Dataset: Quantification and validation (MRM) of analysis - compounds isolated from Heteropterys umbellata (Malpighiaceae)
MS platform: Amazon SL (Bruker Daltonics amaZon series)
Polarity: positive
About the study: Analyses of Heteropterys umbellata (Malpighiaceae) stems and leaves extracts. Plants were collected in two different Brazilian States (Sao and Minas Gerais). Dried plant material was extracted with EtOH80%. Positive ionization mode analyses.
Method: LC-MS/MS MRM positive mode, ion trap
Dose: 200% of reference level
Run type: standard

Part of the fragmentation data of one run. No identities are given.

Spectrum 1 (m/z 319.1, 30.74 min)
319.1 | 1000
317.1 | 529
319.4 | 53

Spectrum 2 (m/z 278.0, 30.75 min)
278.0 | 1000
278.2 | 478
276.0 | 75

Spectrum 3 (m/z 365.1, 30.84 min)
365.1 | 1000
363.2 | 183
364.8 | 38

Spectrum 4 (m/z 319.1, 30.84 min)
317.1 | 1000
319.0 | 881

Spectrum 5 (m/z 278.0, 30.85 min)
278.0 | 1000
276.4 | 185
276.0 | 145
278.2 | 103

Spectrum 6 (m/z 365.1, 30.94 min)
365.2 | 1000
363.2 | 301
362.9 | 280
364.8 | 38

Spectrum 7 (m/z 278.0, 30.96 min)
277.9 | 1000
278.2 | 654
276.3 | 185
276.1 | 148

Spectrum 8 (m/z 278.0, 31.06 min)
277.9 | 1000
276.0 | 344
278.2 | 287

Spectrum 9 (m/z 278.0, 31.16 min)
277.9 | 1000
276.1 | 982
278.4 | 175

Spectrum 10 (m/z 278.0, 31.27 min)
276.1 | 1000
277.9 | 381
278.4 | 174
278.2 | 88

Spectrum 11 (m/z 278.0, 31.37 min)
278.0 | 1000
276.1 | 610
278.2 | 471

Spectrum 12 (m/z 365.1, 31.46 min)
365.2 | 1000
363.2 | 521
365.4 | 267
362.7 | 17

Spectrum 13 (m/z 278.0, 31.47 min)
278.0 | 1000
278.2 | 844
276.0 | 551

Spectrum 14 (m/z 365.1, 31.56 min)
365.2 | 1000
363.2 | 702
365.3 | 117
362.7 | 23

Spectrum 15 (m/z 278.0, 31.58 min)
278.2 | 1000
276.1 | 847
275.5 | 65

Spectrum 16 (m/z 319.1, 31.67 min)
319.1 | 1000

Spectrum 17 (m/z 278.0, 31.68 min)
278.0 | 1000
278.2 | 454
276.1 | 438
275.9 | 259
275.5 | 43

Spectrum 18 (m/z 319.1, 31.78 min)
319.1 | 1000

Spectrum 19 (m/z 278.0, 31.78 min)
278.0 | 1000
278.2 | 453
276.2 | 243
275.9 | 89

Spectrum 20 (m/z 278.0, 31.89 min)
278.1 | 1000
277.9 | 884
276.2 | 605

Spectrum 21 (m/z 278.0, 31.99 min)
276.1 | 1000
278.1 | 945
277.9 | 524

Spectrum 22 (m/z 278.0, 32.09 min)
276.1 | 1000
278.1 | 797
277.8 | 93

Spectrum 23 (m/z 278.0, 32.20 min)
276.1 | 1000
278.0 | 745
278.2 | 123

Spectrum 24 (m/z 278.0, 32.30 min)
278.1 | 1000
276.1 | 578

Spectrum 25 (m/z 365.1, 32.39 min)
365.3 | 1000
363.0 | 586
364.9 | 124
363.2 | 47

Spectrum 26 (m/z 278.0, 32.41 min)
278.1 | 1000
276.1 | 243

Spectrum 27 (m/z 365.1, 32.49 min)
365.2 | 1000
363.1 | 833

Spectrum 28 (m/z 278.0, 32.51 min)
278.0 | 1000
276.0 | 201
278.2 | 138

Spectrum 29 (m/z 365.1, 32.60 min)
363.2 | 1000
363.4 | 351
365.2 | 311

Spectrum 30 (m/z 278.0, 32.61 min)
278.0 | 1000
276.0 | 117
276.3 | 81

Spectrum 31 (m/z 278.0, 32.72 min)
278.1 | 1000
276.0 | 792
276.3 | 171

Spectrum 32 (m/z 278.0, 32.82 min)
276.1 | 1000
278.0 | 535
275.5 | 293

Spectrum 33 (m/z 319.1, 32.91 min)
319.1 | 1000
317.3 | 182
317.0 | 15

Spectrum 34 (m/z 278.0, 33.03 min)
277.1 | 1000
278.1 | 739

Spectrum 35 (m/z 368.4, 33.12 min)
368.4 | 1000
349.2 | 33
289.2 | 31
309.2 | 27
123.2 | 21
321.2 | 21
241.1 | 16
279.1 | 14
209.0 | 14
251.1 | 13
137.1 | 12
236.9 | 12
249.1 | 12
195.0 | 12
350.2 | 11
179.0 | 11
331.3 | 10
253.9 | 10

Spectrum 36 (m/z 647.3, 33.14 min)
629.2 | 1000
637.3 | 931
369.1 | 887
313.2 | 881
351.2 | 776
329.0 | 766
293.1 | 715
341.2 | 690
425.1 | 649
357.1 | 604
426.2 | 567
281.1 | 555
311.1 | 530
441.2 | 501
586.3 | 498
439.3 | 477
469.2 | 464
343.2 | 460

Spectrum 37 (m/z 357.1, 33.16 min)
333.2 | 1000
209.0 | 745
357.1 | 685
283.0 | 326
325.1 | 249
280.9 | 247
223.0 | 245
309.1 | 198
115.2 | 182
333.6 | 179
209.4 | 165
197.1 | 161
357.4 | 161
164.0 | 155
339.1 | 154
225.0 | 151
198.9 | 148
265.0 | 144

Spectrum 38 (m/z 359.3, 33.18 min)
359.3 | 1000
359.7 | 169
331.3 | 115
332.0 | 33
233.2 | 33
157.2 | 30
315.1 | 26
313.2 | 19

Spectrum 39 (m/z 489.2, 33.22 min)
283.0 | 1000
269.1 | 919
208.9 | 646
471.2 | 634
415.1 | 633
341.2 | 608
329.2 | 521
267.0 | 501
193.0 | 482
299.0 | 471
357.2 | 465
254.9 | 434
159.1 | 421
196.9 | 403
457.1 | 402
285.1 | 376
271.0 | 373
454.1 | 370

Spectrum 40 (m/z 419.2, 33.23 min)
345.0 | 1000
271.0 | 467
196.9 | 395
137.2 | 359
213.0 | 208
401.2 | 175
211.0 | 173
387.0 | 172
345.4 | 157
253.2 | 146
179.0 | 144
254.9 | 141
297.0 | 140
359.2 | 138
384.1 | 134
226.9 | 129
341.2 | 123
235.0 | 122

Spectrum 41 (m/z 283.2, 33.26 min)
123.1 | 1000
209.7 | 906
196.2 | 529
123.5 | 84
210.1 | 59
196.6 | 45

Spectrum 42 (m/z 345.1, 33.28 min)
311.3 | 1000
123.1 | 462
151.1 | 375
163.6 | 113
311.8 | 84
196.2 | 49

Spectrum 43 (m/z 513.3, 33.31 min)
327.2 | 1000
495.3 | 904
476.9 | 894
455.2 | 754
293.0 | 699
181.0 | 672
218.1 | 646
427.2 | 577
347.6 | 562
353.1 | 561
494.4 | 560
209.0 | 558
170.8 | 543
339.3 | 528
197.0 | 504
365.2 | 476
297.1 | 455
425.1 | 451

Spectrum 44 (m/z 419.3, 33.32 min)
345.1 | 1000
271.1 | 569
197.0 | 374
401.1 | 366
341.2 | 302
179.1 | 242
255.0 | 235
419.2 | 203
151.1 | 165
253.0 | 149
345.5 | 146
136.9 | 146
383.1 | 141
329.0 | 138
220.9 | 125
193.0 | 121
123.1 | 111
400.2 | 110

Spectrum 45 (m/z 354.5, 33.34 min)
331.2 | 1000
313.2 | 208
354.3 | 157
331.6 | 147
295.2 | 76
332.2 | 70
354.6 | 60
335.0 | 45
193.0 | 42
309.0 | 40
318.2 | 40
341.2 | 34
313.6 | 32
333.7 | 32
265.2 | 31
275.2 | 30
147.0 | 30
123.4 | 29

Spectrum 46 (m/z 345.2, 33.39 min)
271.1 | 1000
197.0 | 595
326.3 | 422
312.9 | 330
178.9 | 274
211.1 | 165
271.4 | 159
197.4 | 58
326.8 | 38
313.4 | 31
179.4 | 25

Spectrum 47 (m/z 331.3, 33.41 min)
331.2 | 1000
313.3 | 194
331.7 | 133
313.7 | 19

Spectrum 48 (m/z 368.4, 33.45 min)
368.5 | 1000
349.0 | 157
267.2 | 113
337.3 | 104
219.1 | 100
332.9 | 95
265.0 | 81
349.8 | 72
321.1 | 52
236.9 | 51
351.1 | 47
146.1 | 45
257.9 | 44
328.1 | 40
308.9 | 38
175.2 | 36
186.7 | 30
349.3 | 29
